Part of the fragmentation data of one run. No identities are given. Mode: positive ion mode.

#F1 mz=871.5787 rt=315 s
Top (above 50% of base peak) at m/z 333.099 390.068 557.077 597.081 761.109 762.920 821.142 822.143 823.142 829.984 830.997.
High (15-50%) at m/z 205.044 347.038 361.016 440.127 459.030 460.050 482.563 520.130 615.094 648.958 658.041 658.093 668.118 684.535 796.787 833.007 850.008.

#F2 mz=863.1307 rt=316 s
Top (above 50% of base peak) at m/z 519.122.
High (15-50%) at m/z 520.126 805.169.
Mid (4-15%) at m/z 314.067 332.847 333.099 379.029 417.264 434.004 441.205 458.037 477.112 490.046 519.182 521.135 527.020 547.201 553.689 578.109 610.762 615.084 653.030 666.948 727.056 805.227 806.177 807.182 861.346.

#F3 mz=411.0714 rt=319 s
Top (above 50% of base peak) at m/z 361.023 409.162.
High (15-50%) at m/z 262.103 379.029.
Mid (4-15%) at m/z 199.141 201.136 263.118 278.037 293.132 296.967 299.132 313.205 324.990 333.165 343.009 343.177 345.030 353.098 359.048 365.221 393.033 393.210 395.300 409.252.

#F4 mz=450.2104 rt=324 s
Top (above 50% of base peak) at m/z 330.166 390.189 450.212.
High (15-50%) at m/z 188.138 189.143 228.121 243.134 264.889 270.152 305.890 308.186 326.928 328.978 337.200 345.072 358.884 359.271 385.324 391.197.
Mid (4-15%) at m/z 177.016 267.059 271.143 405.221 406.266 410.183 428.096 433.305 447.283.

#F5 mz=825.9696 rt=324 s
Top (above 50% of base peak) at m/z 825.964.
High (15-50%) at m/z 269.137 303.078 318.884 324.122 670.622 747.011 772.726 777.063 822.014.
Mid (4-15%) at m/z 211.068 379.187 402.702 415.043 462.928 489.057 532.763 559.208 575.296 627.064 643.149 711.968 770.341 774.932 787.094 789.330 791.045 793.300.

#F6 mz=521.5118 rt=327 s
Top (above 50% of base peak) at m/z 424.476.
High (15-50%) at m/z 267.065 301.072 331.155 342.125 358.255 360.267 377.885 400.969 433.482 464.084 482.106 491.484 501.320.
Mid (4-15%) at m/z 263.912 286.933 316.165 327.302 337.112 340.287 341.106 363.164 442.485 456.895 467.315 486.814 488.317 509.915.

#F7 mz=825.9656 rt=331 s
Top (above 50% of base peak) at m/z 825.965.
High (15-50%) at m/z 392.157 822.018 823.016.
Mid (4-15%) at m/z 221.040 238.151 286.184 335.121 343.087 359.173 395.075 436.238 510.030 565.202 568.129 573.305 584.964 592.984 598.315 614.974 636.019 653.249 674.160 723.348 730.543 750.973 753.197 757.365.

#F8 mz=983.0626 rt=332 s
Top (above 50% of base peak) at m/z 922.006.
High (15-50%) at m/z 240.132 444.962 467.364 564.065 923.025.
Mid (4-15%) at m/z 370.176 409.203 440.182 447.345 448.940 502.945 535.405 589.480 645.190 675.989 693.379 719.143 773.809 792.812 815.432 820.203 825.314 829.865 830.923 844.327 894.312 896.770.

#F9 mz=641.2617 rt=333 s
Top (above 50% of base peak) at m/z 581.236 641.266.
High (15-50%) at m/z 206.081 235.054 418.070 545.281 562.990 566.254 582.240 583.243 587.394 637.345.
Mid (4-15%) at m/z 174.920 203.068 257.958 286.946 310.173 372.288 406.832 440.921 484.974 489.657 497.231 508.243 514.695 555.257 621.273 621.928.

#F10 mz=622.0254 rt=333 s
Top (above 50% of base peak) at m/z 622.028.
High (15-50%) at m/z 208.068 220.896 246.817 257.145 309.057 440.025 540.016.
Mid (4-15%) at m/z 218.870 287.842 319.025 324.856 337.197 356.997 374.022 416.954 429.203 437.265 459.313 481.963 490.994 512.990 521.904 523.982 535.190 548.006 550.649 560.319.

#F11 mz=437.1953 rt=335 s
Top (above 50% of base peak) at m/z 437.194.
High (15-50%) at m/z 199.108 263.950 275.069 283.986 302.974 322.867 359.017 377.025 386.179 395.266.
Mid (4-15%) at m/z 190.958 258.030 283.240 284.904 301.217 302.193 302.710 304.978 318.181 320.770 342.008 366.024.

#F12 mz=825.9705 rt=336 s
Top (above 50% of base peak) at m/z 825.973.
Mid (4-15%) at m/z 227.085 275.927 309.114 312.118 324.177 332.938 354.187 380.721 386.780 437.188 495.030 502.863 564.744 598.635 614.086 636.206 646.112 648.990 666.889 687.081 695.923 702.940 748.403 761.187 779.444 785.329 823.037.

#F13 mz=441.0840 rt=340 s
Top (above 50% of base peak) at m/z 343.011 361.023 379.036.
High (15-50%) at m/z 237.081 313.009 325.003 362.019 376.953 380.032 403.234.
Mid (4-15%) at m/z 179.079 261.250 264.019 285.993 305.031 335.152 340.193 341.166 349.014 350.018 360.017 365.010 373.032 382.036 402.052 421.028 427.035 434.105.

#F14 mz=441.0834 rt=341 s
Top (above 50% of base peak) at m/z 361.024 379.034.
High (15-50%) at m/z 189.161 325.006 343.017 423.210 423.327.
Mid (4-15%) at m/z 184.968 227.179 241.171 245.133 270.072 292.058 300.919 307.939 343.139 344.033 351.273 355.009 362.035 362.323 363.017 367.955 372.963 373.024 381.048 430.180 438.251.

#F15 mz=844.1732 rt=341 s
Top (above 50% of base peak) at m/z 561.136.
High (15-50%) at m/z 355.078.
Mid (4-15%) at m/z 441.098 459.108 501.120 539.155 540.161 562.144 787.162 803.128.
Low (below 4%) at m/z 191.035 273.090 279.163 295.056 337.071 415.098 419.113 567.756 624.595 662.209 749.752 766.168 804.141 805.131 821.135.

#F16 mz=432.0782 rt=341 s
Top (above 50% of base peak) at m/z 325.000 343.010 361.023 379.033.
High (15-50%) at m/z 362.033 380.037.
Mid (4-15%) at m/z 197.190 199.023 199.155 202.106 247.135 257.069 273.140 290.176 294.988 295.993 297.008 308.117 311.020 326.007 332.938 344.007 363.026 364.021 365.016 381.043 382.043 383.053.

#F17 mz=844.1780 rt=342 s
Top (above 50% of base peak) at m/z 561.134.
High (15-50%) at m/z 355.075 539.157 562.144.
Mid (4-15%) at m/z 229.056 280.028 287.061 300.034 308.030 356.092 356.850 451.261 473.334 474.982 495.214 501.117 502.972 648.532 660.611 661.181 726.172 731.072 754.732 766.190 803.120 805.149 808.011 828.283.

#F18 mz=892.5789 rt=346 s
Top (above 50% of base peak) at m/z 290.244 361.015 511.069 803.128 863.156.
High (15-50%) at m/z 216.041 362.047 411.069 422.987 441.209 492.889 507.405 533.623 657.077 659.113 672.483 672.519 687.013 693.218 719.910 725.327 765.180 804.123 818.916 834.060 846.051 868.791 882.439.

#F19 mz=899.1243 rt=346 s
Top (above 50% of base peak) at m/z 803.126 863.154.
High (15-50%) at m/z 237.058 277.211 286.044 339.231 419.150 487.037 535.053 588.958 597.051 597.111 615.081 684.069 698.121 707.007 711.078 717.126 730.214 740.094 804.126 847.158 864.160 885.134 897.465.
Mid (4-15%) at m/z 451.035 721.935 865.032.

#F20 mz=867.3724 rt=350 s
Top (above 50% of base peak) at m/z 453.169.
High (15-50%) at m/z 454.170.
Mid (4-15%) at m/z 437.207 448.225 455.167 458.701 475.090 503.149 586.372 601.172 615.653 633.870 654.162 654.235 661.617 692.873 719.050 746.042 755.915 803.146 829.991.
Low (below 4%) at m/z 232.938 263.176 414.033 629.135 727.926 803.352 807.323.

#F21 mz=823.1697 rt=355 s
Top (above 50% of base peak) at m/z 287.052 437.186 465.292 539.151.
High (15-50%) at m/z 235.065 304.203 365.046 395.073 514.794 533.075 540.158 565.189 580.944 581.043 614.722 628.066 669.692 691.066 709.555 719.180 760.462 761.459 767.468 770.046 785.947 819.701 821.026 821.454.

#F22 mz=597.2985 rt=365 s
Top (above 50% of base peak) at m/z 337.272.
High (15-50%) at m/z 212.136 310.094 338.282 385.828 418.101 433.080.
Mid (4-15%) at m/z 137.039 189.161 191.189 196.963 217.131 227.096 266.205 272.953 308.758 339.276 340.750 361.255 371.884 415.007 423.725 432.651 460.494 481.262 594.438 595.420.

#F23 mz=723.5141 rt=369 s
Top (above 50% of base peak) at m/z 551.506.
High (15-50%) at m/z 207.215 242.142 337.127 353.030 375.207 416.972 426.986 529.042 546.980 549.488 550.494 552.511 553.496.
Mid (4-15%) at m/z 245.081 270.999 296.190 327.300 344.936 346.008 406.853 423.933 525.770 531.073 537.471 575.151 587.314 592.961.

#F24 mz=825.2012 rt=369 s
Top (above 50% of base peak) at m/z 213.112 372.050 377.256 429.135 533.250 619.147 675.382 793.045 822.006 823.007.
High (15-50%) at m/z 419.207 436.253 569.080 576.236 620.760 632.883 635.363 657.188 658.948 701.327 707.199 728.919 746.129 761.496 766.449 784.495 801.003 802.938.

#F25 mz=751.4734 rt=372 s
Top (above 50% of base peak) at m/z 425.339.
High (15-50%) at m/z 426.337 437.337.
Mid (4-15%) at m/z 189.132 221.192 279.267 291.270 407.329 408.313 409.313 438.337 443.352 572.409 589.416 590.423 711.955.
Low (below 4%) at m/z 165.089 280.290 338.237 380.314 420.301 422.940 439.344 571.407 591.425 712.953.

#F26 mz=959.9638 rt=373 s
Top (above 50% of base peak) at m/z 957.987.
High (15-50%) at m/z 180.147 248.865 309.085 311.255 316.210 323.070 363.288 440.896 537.025 542.320 561.234 568.501 627.216 644.783 859.008 921.306.
Mid (4-15%) at m/z 322.288 463.092 480.861 509.956 526.927 598.939 726.138 750.336 808.662 913.496 956.411.

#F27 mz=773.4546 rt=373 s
Top (above 50% of base peak) at m/z 773.453.
High (15-50%) at m/z 250.159 292.200 352.224 633.052 686.213.
Mid (4-15%) at m/z 184.075 210.144 226.155 251.158 261.010 265.190 316.082 327.192 346.201 419.183 426.076 484.248 508.196 534.307 576.494 641.005 651.341 682.268 684.922 725.028 735.097 756.422.

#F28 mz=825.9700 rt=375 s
Top (above 50% of base peak) at m/z 825.968.
High (15-50%) at m/z 587.207 823.025.
Mid (4-15%) at m/z 178.062 184.069 190.953 260.008 301.000 388.236 413.101 448.997 469.378 480.024 522.021 523.206 558.077 571.744 595.067 597.532 635.628 638.374 698.662 733.048 765.142 767.476 769.322 811.044 824.047.

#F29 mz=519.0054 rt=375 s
Top (above 50% of base peak) at m/z 184.074.
High (15-50%) at m/z 337.270 377.466 395.481 433.482 451.485.
Mid (4-15%) at m/z 217.125 265.219 274.101 291.048 321.959 337.121 345.829 368.970 377.968 389.301 395.999 398.958 424.478 441.995 459.191 459.311 461.152 478.366 486.286 498.492 507.513 517.351.

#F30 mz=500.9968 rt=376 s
Top (above 50% of base peak) at m/z 457.232.
High (15-50%) at m/z 458.237.
Mid (4-15%) at m/z 176.990 187.107 195.007 219.214 279.204 299.203 306.203 313.273 314.855 330.175 337.283 359.256 371.134 377.267 386.473 396.052 430.182 432.999 439.210 439.237 439.297 440.219 442.477 458.294 472.344 498.799.

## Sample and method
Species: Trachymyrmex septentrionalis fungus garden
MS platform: maXis
Run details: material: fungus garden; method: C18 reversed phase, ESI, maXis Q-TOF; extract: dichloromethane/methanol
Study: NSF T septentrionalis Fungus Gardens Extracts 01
